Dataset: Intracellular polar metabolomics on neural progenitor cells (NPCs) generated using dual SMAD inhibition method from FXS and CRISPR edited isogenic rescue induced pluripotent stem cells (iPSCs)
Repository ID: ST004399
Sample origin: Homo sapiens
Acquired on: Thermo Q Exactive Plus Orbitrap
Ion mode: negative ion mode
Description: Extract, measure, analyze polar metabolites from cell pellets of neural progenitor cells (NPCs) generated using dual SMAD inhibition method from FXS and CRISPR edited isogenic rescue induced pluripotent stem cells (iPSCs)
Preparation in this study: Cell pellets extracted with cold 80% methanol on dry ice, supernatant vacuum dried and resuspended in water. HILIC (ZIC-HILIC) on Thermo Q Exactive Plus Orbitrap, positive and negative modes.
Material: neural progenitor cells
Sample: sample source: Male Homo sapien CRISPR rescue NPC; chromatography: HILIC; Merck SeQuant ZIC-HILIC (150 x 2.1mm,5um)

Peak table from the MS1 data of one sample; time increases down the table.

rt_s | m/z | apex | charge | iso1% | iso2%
681 | 373.972 | 8.2e4 | - | - | -
681 | 215.093 | 7.8e4 | - | - | -
681 | 462.023 | 7.7e4 | - | - | -
681 | 402.057 | 2.1e5 | 1 | 9 | -
682 | 191.103 | 1.4e5 | - | - | -
682 | 190.995 | 1.4e5 | - | - | -
682 | 140.045 | 1.1e5 | - | - | -
682 | 137.071 | 7.3e4 | - | - | -
682 | 188.093 | 7.2e4 | - | - | -
684 | 154.998 | 3.6e5 | - | - | -
684 | 73.028 | 3.2e5 | - | - | -
684 | 166.017 | 7.9e4 | - | - | -
685 | 191.011 | 5.9e5 | - | - | -
685 | 371.975 | 1.4e5 | - | - | -
685 | 172.070 | 7.4e4 | - | - | -
686 | 133.051 | 4.9e5 | - | - | -
686 | 135.030 | 2.6e5 | - | - | -
686 | 173.082 | 2.4e5 | - | - | -
686 | 183.067 | 1.6e5 | - | - | -
686 | 146.054 | 1.2e5 | - | - | -
686 | 182.046 | 7.4e4 | - | - | -
686 | 152.926 | 7.4e4 | - | - | -
686 | 134.041 | 7.1e4 | - | - | -
688 | 191.028 | 3.9e5 | - | - | -
688 | 100.003 | 8.7e4 | - | - | -
688 | 137.046 | 8.0e4 | - | - | -
689 | 161.008 | 1.9e5 | - | - | -
689 | 245.030 | 1.3e5 | 1 | 8 | -
691 | 80.964 | 5.5e5 | - | - | -
691 | 237.091 | 1.5e5 | - | - | -
691 | 124.006 | 7.9e4 | - | - | -
691 | 194.027 | 7.3e4 | - | - | -
691 | 450.949 | 1.1e5 | - | - | -
692 | 176.935 | 5.4e5 | - | - | -
692 | 132.029 | 7.0e4 | - | - | -
692 | 483.087 | 7.1e4 | - | - | -
694 | 133.051 | 4.9e5 | - | - | -
694 | 191.046 | 1.3e5 | - | - | -
694 | 190.990 | 8.7e4 | - | - | -
694 | 118.003 | 8.4e4 | - | - | -
694 | 115.014 | 7.6e4 | - | - | -
694 | 104.024 | 7.6e4 | - | - | -
697 | 191.001 | 1.1e5 | - | - | -
697 | 191.104 | 1.0e5 | - | - | -
697 | 418.111 | 7.3e4 | 1 | 19 | -
698 | 191.028 | 3.5e5 | - | - | -
698 | 464.098 | 2.5e5 | 1 | 18 | -
698 | 304.061 | 7.5e4 | - | - | -
699 | 94.975 | 1.0e5 | - | - | -
701 | 92.024 | 7.8e5 | - | - | -
701 | 236.903 | 7.6e5 | - | - | -
701 | 133.051 | 7.4e5 | - | - | -
701 | 90.008 | 6.9e5 | - | - | -
701 | 82.028 | 6.9e5 | - | - | -
701 | 108.019 | 5.9e5 | - | - | -
701 | 147.067 | 5.4e5 | - | - | -
701 | 175.062 | 5.3e5 | - | - | -
701 | 186.078 | 5.2e5 | - | - | -
701 | 93.008 | 5.1e5 | - | - | -
701 | 82.040 | 4.6e5 | - | - | -
701 | 404.095 | 4.5e5 | 1 | 14 | 3
701 | 110.035 | 4.4e5 | - | - | -
701 | 124.050 | 4.1e5 | - | - | -
701 | 149.046 | 4.0e5 | - | - | -
701 | 146.035 | 3.2e5 | - | - | -
701 | 190.073 | 2.3e5 | - | - | -
701 | 94.003 | 2.3e5 | - | - | -
701 | 138.066 | 2.2e5 | - | - | -
701 | 97.039 | 2.2e5 | - | - | -
701 | 152.046 | 1.9e5 | - | - | -
701 | 123.019 | 1.9e5 | - | - | -
701 | 134.071 | 1.9e5 | - | - | -
701 | 225.089 | 1.8e5 | - | - | -
701 | 161.082 | 1.7e5 | - | - | -
701 | 160.062 | 1.7e5 | - | - | -
701 | 76.003 | 1.6e5 | - | - | -
701 | 200.057 | 1.5e5 | - | - | -
701 | 96.055 | 1.3e5 | - | - | -
701 | 110.043 | 1.3e5 | - | - | -
701 | 158.071 | 1.2e5 | - | - | -
701 | 169.051 | 1.2e5 | - | - | -
701 | 229.084 | 1.1e5 | - | - | -
701 | 135.019 | 1.1e5 | - | - | -
701 | 98.035 | 1.0e5 | - | - | -
701 | 177.041 | 1.0e5 | - | - | -
701 | 191.093 | 1.0e5 | - | - | -
701 | 151.062 | 9.7e4 | - | - | -
701 | 165.077 | 9.7e4 | - | - | -
701 | 224.094 | 9.0e4 | - | - | -
701 | 117.045 | 8.5e4 | - | - | -
701 | 223.073 | 7.5e4 | - | - | -
701 | 153.029 | 7.5e4 | - | - | -
701 | 190.061 | 7.3e4 | - | - | -
701 | 126.018 | 7.2e4 | - | - | -
702 | 191.056 | 1.6e5 | - | - | -
702 | 132.019 | 1.3e5 | - | - | -
702 | 164.082 | 1.2e5 | - | - | -
702 | 141.066 | 7.8e4 | - | - | -
703 | 302.052 | 8.3e4 | - | - | -
704 | 190.992 | 9.1e4 | - | - | -
704 | 166.017 | 8.3e4 | - | - | -
704 | 336.040 | 1.6e5 | 1 | 12 | -
705 | 191.011 | 4.1e5 | - | - | -
705 | 255.913 | 8.1e4 | - | - | -
707 | 133.051 | 4.4e5 | - | - | -
707 | 538.099 | 7.3e4 | 1 | 17 | -
707 | 135.019 | 7.2e4 | - | - | -
708 | 364.082 | 4.6e5 | - | - | -
708 | 303.084 | 2.5e5 | - | - | -
708 | 174.040 | 9.7e4 | - | - | -
708 | 237.007 | 9.2e4 | - | - | -
708 | 185.154 | 7.4e4 | - | - | -
710 | 126.055 | 3.7e5 | - | - | -
710 | 414.888 | 1.2e5 | - | - | -
710 | 412.887 | 8.5e4 | - | - | -
710 | 657.006 | 8.6e4 | 1 | 23 | -
711 | 170.045 | 1.6e5 | - | - | -
711 | 275.008 | 1.3e5 | - | - | -
711 | 82.065 | 1.2e5 | - | - | -
711 | 411.888 | 8.3e4 | - | - | -
711 | 408.891 | 7.8e4 | - | - | -
713 | 160.043 | 1.1e5 | - | - | -
713 | 103.002 | 7.2e4 | - | - | -
713 | 578.980 | 7.1e4 | 1 | 18 | -
714 | 233.030 | 5.7e5 | 1 | 9 | -
714 | 74.992 | 2.0e5 | - | - | -
715 | 130.040 | 7.1e5 | 1 | 10 | -
715 | 120.056 | 7.0e5 | - | - | -
715 | 133.051 | 6.8e5 | - | - | -
715 | 171.067 | 6.6e5 | 1 | 8 | -
715 | 105.045 | 6.6e5 | - | - | -
715 | 159.067 | 6.4e5 | - | - | -
715 | 145.013 | 6.1e5 | - | - | -
715 | 80.964 | 5.9e5 | - | - | -
715 | 162.066 | 3.9e5 | - | - | -
715 | 230.013 | 3.8e5 | - | - | -
715 | 172.062 | 3.7e5 | - | - | -
715 | 187.062 | 3.6e5 | - | - | -
715 | 144.056 | 3.5e5 | - | - | -
715 | 160.051 | 3.5e5 | - | - | -
715 | 119.024 | 3.4e5 | - | - | -
715 | 173.046 | 3.2e5 | - | - | -
715 | 177.077 | 3.0e5 | - | - | -
715 | 198.078 | 3.0e5 | - | - | -
715 | 133.040 | 2.7e5 | - | - | -
715 | 191.028 | 2.6e5 | - | - | -
715 | 184.062 | 2.4e5 | - | - | -
715 | 214.073 | 2.3e5 | - | - | -
715 | 146.071 | 2.3e5 | - | - | -
715 | 210.078 | 2.2e5 | - | - | -
715 | 164.046 | 2.1e5 | - | - | -
715 | 201.078 | 2.1e5 | - | - | -
715 | 213.089 | 2.0e5 | - | - | -
715 | 119.060 | 1.9e5 | - | - | -
715 | 185.082 | 1.8e5 | - | - | -
715 | 166.061 | 1.8e5 | - | - | -
715 | 178.061 | 1.6e5 | - | - | -
715 | 174.066 | 1.6e5 | - | - | -
715 | 156.056 | 1.6e5 | - | - | -
715 | 89.013 | 1.5e5 | - | - | -
715 | 212.094 | 1.5e5 | - | - | -
715 | 200.094 | 1.5e5 | - | - | -
715 | 158.035 | 1.5e5 | - | - | -
715 | 162.078 | 1.3e5 | - | - | -
715 | 142.040 | 1.3e5 | - | - | -
715 | 204.088 | 1.3e5 | - | - | -
715 | 211.073 | 1.2e5 | - | - | -
715 | 155.035 | 1.2e5 | - | - | -
715 | 203.093 | 1.2e5 | - | - | -
715 | 203.057 | 1.1e5 | - | - | -
715 | 172.051 | 1.1e5 | - | - | -
715 | 217.073 | 1.1e5 | - | - | -
715 | 162.030 | 1.1e5 | - | - | -
715 | 149.035 | 9.9e4 | - | - | -
715 | 147.055 | 9.8e4 | - | - | -
715 | 135.019 | 9.6e4 | - | - | -
715 | 218.068 | 9.3e4 | - | - | -
715 | 215.093 | 9.1e4 | - | - | -
715 | 177.041 | 9.1e4 | - | - | -
715 | 182.046 | 8.7e4 | - | - | -
715 | 190.061 | 8.4e4 | - | - | -
715 | 115.029 | 8.4e4 | - | - | -
715 | 376.100 | 8.2e4 | - | - | -
715 | 213.078 | 8.2e4 | - | - | -
715 | 165.077 | 8.2e4 | - | - | -
715 | 244.084 | 7.9e4 | - | - | -
715 | 96.044 | 7.5e4 | - | - | -
715 | 188.093 | 7.5e4 | - | - | -
717 | 543.953 | 1.8e5 | 1 | 25 | -
717 | 171.029 | 1.7e5 | - | - | -
717 | 110.975 | 9.4e4 | - | - | -
717 | 522.987 | 1.0e5 | - | - | -
720 | 133.050 | 5.2e5 | - | - | -
720 | 669.151 | 1.3e5 | 1 | 27 | 12
720 | 460.044 | 1.2e5 | 1 | 16 | -
720 | 76.003 | 1.1e5 | - | - | -
720 | 72.992 | 1.0e5 | - | - | -
720 | 174.937 | 8.1e4 | - | - | -
720 | 191.103 | 7.9e4 | - | - | -
720 | 104.024 | 7.5e4 | - | - | -
721 | 132.037 | 8.2e4 | - | - | -
723 | 374.847 | 3.9e5 | 1 | 16 | -
723 | 392.857 | 1.4e5 | - | - | -
723 | 106.980 | 9.0e4 | - | - | -
723 | 362.085 | 7.2e4 | - | - | -
724 | 133.050 | 4.4e5 | - | - | -
724 | 191.028 | 2.6e5 | - | - | -
724 | 315.879 | 9.9e4 | - | - | -
724 | 191.031 | 9.6e4 | - | - | -
724 | 168.990 | 7.8e4 | - | - | -
724 | 231.014 | 1.8e5 | 1 | 8 | -
726 | 331.901 | 1.8e5 | - | - | -
726 | 434.814 | 1.3e5 | - | - | -
726 | 247.046 | 1.1e5 | - | - | -
726 | 94.976 | 1.1e5 | - | - | -
726 | 191.033 | 7.3e4 | - | - | -
727 | 122.975 | 1.2e5 | - | - | -
727 | 254.928 | 7.8e4 | - | - | -
727 | 124.006 | 7.8e4 | - | - | -
728 | 175.946 | 2.7e5 | - | - | -
728 | 254.921 | 2.2e5 | - | - | -
728 | 391.868 | 1.2e5 | - | - | -
728 | 332.899 | 1.1e5 | - | - | -
728 | 295.880 | 1.1e5 | - | - | -
728 | 176.950 | 8.5e4 | - | - | -
728 | 88.987 | 8.2e4 | - | - | -
729 | 226.942 | 1.4e5 | - | - | -
729 | 373.858 | 1.0e5 | - | - | -
730 | 184.985 | 3.5e5 | - | - | -
730 | 173.957 | 1.3e5 | - | - | -
730 | 265.148 | 1.3e5 | - | - | -
730 | 326.188 | 9.1e4 | - | - | -
731 | 390.869 | 6.0e5 | - | - | -
731 | 94.992 | 5.1e5 | - | - | -
731 | 311.169 | 4.9e5 | 1 | 19 | 2
731 | 372.858 | 4.8e5 | - | - | -
731 | 235.913 | 3.6e5 | - | - | -
731 | 170.996 | 3.2e5 | - | - | -
731 | 296.870 | 2.9e5 | - | - | -
731 | 348.912 | 2.3e5 | 1 | 19 | 13
731 | 236.910 | 2.2e5 | - | - | -
731 | 176.943 | 1.9e5 | - | - | -
731 | 139.006 | 1.8e5 | - | - | -
731 | 426.890 | 1.4e5 | 1 | 24 | 14
731 | 187.024 | 1.3e5 | - | - | -
731 | 502.930 | 1.2e5 | - | - | -
731 | 484.880 | 1.0e5 | - | - | -
731 | 156.935 | 8.4e4 | - | - | -
732 | 408.879 | 3.1e5 | 1 | 21 | -
733 | 325.184 | 4.8e5 | - | - | -
733 | 137.939 | 4.4e5 | - | - | -
733 | 323.146 | 3.4e5 | 1 | 14 | -
733 | 253.924 | 2.9e5 | - | - | -
733 | 339.200 | 2.1e5 | - | - | -
733 | 314.888 | 1.7e5 | - | - | -
733 | 538.099 | 1.6e5 | 1 | 20 | -
733 | 232.924 | 1.2e5 | - | - | -
733 | 407.902 | 1.1e5 | - | - | -
733 | 468.846 | 1.1e5 | - | - | -
733 | 450.836 | 9.3e4 | 1 | 25 | -
733 | 485.199 | 8.7e4 | - | - | -
733 | 316.877 | 7.7e4 | - | - | -
734 | 204.998 | 1.4e5 | - | - | -
734 | 294.881 | 6.9e5 | - | - | -
736 | 406.903 | 5.0e5 | - | - | -
736 | 313.891 | 3.6e5 | - | - | -
736 | 486.855 | 9.8e4 | - | - | -
736 | 432.825 | 8.9e4 | - | - | -
736 | 504.868 | 7.5e4 | 1 | 29 | -
736 | 297.153 | 2.0e5 | 1 | 17 | -
737 | 191.028 | 2.1e5 | - | - | -
739 | 174.987 | 3.3e5 | - | - | -
740 | 191.010 | 2.4e5 | - | - | -
740 | 519.962 | 1.8e5 | - | - | -
741 | 94.992 | 5.3e5 | - | - | -
741 | 459.996 | 1.6e5 | 1 | 15 | -
741 | 122.043 | 7.0e4 | - | - | -
742 | 473.039 | 9.2e4 | 1 | 12 | -
742 | 506.055 | 8.0e4 | 1 | 17 | -
743 | 80.964 | 5.7e5 | - | - | -
743 | 133.050 | 4.2e5 | - | - | -
743 | 247.010 | 1.3e5 | - | - | -
743 | 94.003 | 1.0e5 | - | - | -
743 | 158.035 | 8.9e4 | - | - | -
743 | 176.046 | 8.2e4 | - | - | -
743 | 203.057 | 8.0e4 | - | - | -
743 | 205.072 | 7.8e4 | - | - | -
743 | 185.046 | 7.7e4 | - | - | -
743 | 135.019 | 7.7e4 | - | - | -
743 | 155.035 | 7.2e4 | - | - | -
743 | 172.051 | 7.1e4 | - | - | -
744 | 165.018 | 9.8e4 | - | - | -
744 | 319.878 | 8.5e4 | - | - | -
745 | 440.022 | 1.4e5 | 1 | 15 | -
746 | 320.026 | 9.2e4 | - | - | -
747 | 320.088 | 2.1e5 | - | - | -
747 | 258.062 | 1.0e5 | - | - | -
747 | 320.125 | 7.8e4 | - | - | -
747 | 302.101 | 7.2e4 | - | - | -
749 | 362.019 | 5.3e5 | - | - | -
749 | 342.044 | 4.4e5 | 1 | 15 | -
749 | 302.075 | 1.2e5 | - | - | -
750 | 649.119 | 3.8e5 | 1 | 25 | 7
750 | 128.526 | 3.3e5 | - | - | -
750 | 80.016 | 2.3e5 | - | - | -
750 | 137.532 | 1.5e5 | - | - | -
750 | 75.513 | 1.3e5 | - | - | -
750 | 154.050 | 8.4e4 | - | - | -
750 | 198.040 | 7.7e4 | - | - | -
750 | 663.116 | 4.9e5 | 1 | 25 | 5
750 | 648.122 | 8.7e4 | - | - | -
750 | 440.009 | 7.5e4 | 1 | 21 | -
752 | 196.061 | 7.7e5 | 1 | 8 | -
752 | 172.061 | 7.2e5 | - | - | -
752 | 176.046 | 1.0e5 | - | - | -
752 | 152.071 | 8.5e4 | - | - | -
752 | 107.521 | 7.5e4 | - | - | -
752 | 358.010 | 7.0e4 | - | - | -
752 | 381.032 | 8.6e4 | 1 | 16 | -
753 | 146.045 | 6.8e5 | - | - | -
753 | 86.023 | 2.3e5 | - | - | -
753 | 94.003 | 1.3e5 | - | - | -
753 | 261.025 | 1.3e5 | - | - | -
753 | 176.082 | 1.0e5 | - | - | -
753 | 319.883 | 9.8e4 | - | - | -
753 | 209.009 | 9.4e4 | - | - | -
753 | 76.003 | 9.2e4 | - | - | -
753 | 204.088 | 8.2e4 | - | - | -
753 | 321.057 | 1.0e5 | - | - | -
753 | 302.222 | 7.0e4 | - | - | -
754 | 380.029 | 5.6e5 | - | - | -
754 | 419.988 | 2.4e5 | - | - | -
754 | 418.041 | 2.0e5 | - | - | -
754 | 328.048 | 1.1e5 | - | - | -
756 | 153.066 | 2.8e5 | - | - | -
756 | 424.036 | 2.7e5 | - | - | -
756 | 320.037 | 1.8e5 | - | - | -
756 | 189.040 | 9.8e4 | - | - | -
756 | 320.021 | 7.9e4 | - | - | -
756 | 109.003 | 7.5e4 | - | - | -
760 | 94.992 | 5.7e5 | - | - | -
760 | 478.006 | 1.1e5 | 1 | 10 | -
760 | 100.003 | 7.8e4 | - | - | -
760 | 503.016 | 7.1e4 | - | - | -
762 | 133.051 | 7.1e5 | - | - | -
762 | 175.062 | 5.0e5 | - | - | -
762 | 108.019 | 4.0e5 | - | - | -
762 | 187.062 | 3.8e5 | - | - | -
762 | 149.046 | 3.4e5 | - | - | -
762 | 116.024 | 2.8e5 | - | - | -
762 | 190.073 | 2.3e5 | - | - | -
762 | 173.082 | 2.2e5 | - | - | -
762 | 120.019 | 1.9e5 | - | - | -
762 | 178.061 | 1.7e5 | - | - | -
762 | 225.089 | 1.6e5 | - | - | -
762 | 138.030 | 1.5e5 | - | - | -
762 | 133.059 | 1.4e5 | - | - | -
762 | 191.056 | 1.4e5 | - | - | -
762 | 205.072 | 1.4e5 | - | - | -
762 | 200.094 | 1.4e5 | - | - | -
762 | 158.071 | 1.3e5 | - | - | -
762 | 243.100 | 1.3e5 | - | - | -
762 | 146.054 | 1.2e5 | - | - | -
762 | 96.055 | 1.2e5 | - | - | -
762 | 169.051 | 1.1e5 | - | - | -
762 | 162.077 | 1.1e5 | - | - | -
762 | 158.035 | 1.1e5 | - | - | -
762 | 142.040 | 1.1e5 | - | - | -
762 | 132.019 | 1.1e5 | - | - | -
762 | 203.093 | 1.0e5 | - | - | -
762 | 155.035 | 1.0e5 | - | - | -
762 | 135.019 | 1.0e5 | - | - | -
762 | 151.062 | 9.9e4 | - | - | -
762 | 140.045 | 9.9e4 | - | - | -
762 | 211.073 | 9.4e4 | - | - | -
762 | 199.073 | 9.3e4 | - | - | -
762 | 191.093 | 9.2e4 | - | - | -
762 | 117.045 | 8.8e4 | - | - | -
762 | 123.030 | 8.7e4 | - | - | -
762 | 177.041 | 8.6e4 | - | - | -
762 | 115.014 | 8.6e4 | - | - | -
762 | 213.078 | 8.5e4 | - | - | -
762 | 165.077 | 8.4e4 | - | - | -
762 | 162.030 | 8.4e4 | - | - | -
762 | 188.093 | 8.3e4 | - | - | -
762 | 118.003 | 8.3e4 | - | - | -
762 | 94.040 | 8.3e4 | - | - | -
762 | 215.093 | 8.2e4 | - | - | -
762 | 172.051 | 8.1e4 | - | - | -
762 | 137.046 | 7.9e4 | - | - | -
762 | 182.046 | 7.8e4 | - | - | -
762 | 170.046 | 7.4e4 | - | - | -
762 | 126.030 | 7.1e4 | - | - | -
762 | 257.115 | 7.1e4 | - | - | -
762 | 150.041 | 7.1e4 | - | - | -
762 | 104.024 | 7.0e4 | - | - | -
762 | 97.003 | 7.0e4 | - | - | -
762 | 579.992 | 1.1e5 | 1 | 31 | 11
762 | 501.018 | 8.5e4 | - | - | -
763 | 191.010 | 2.0e5 | - | - | -
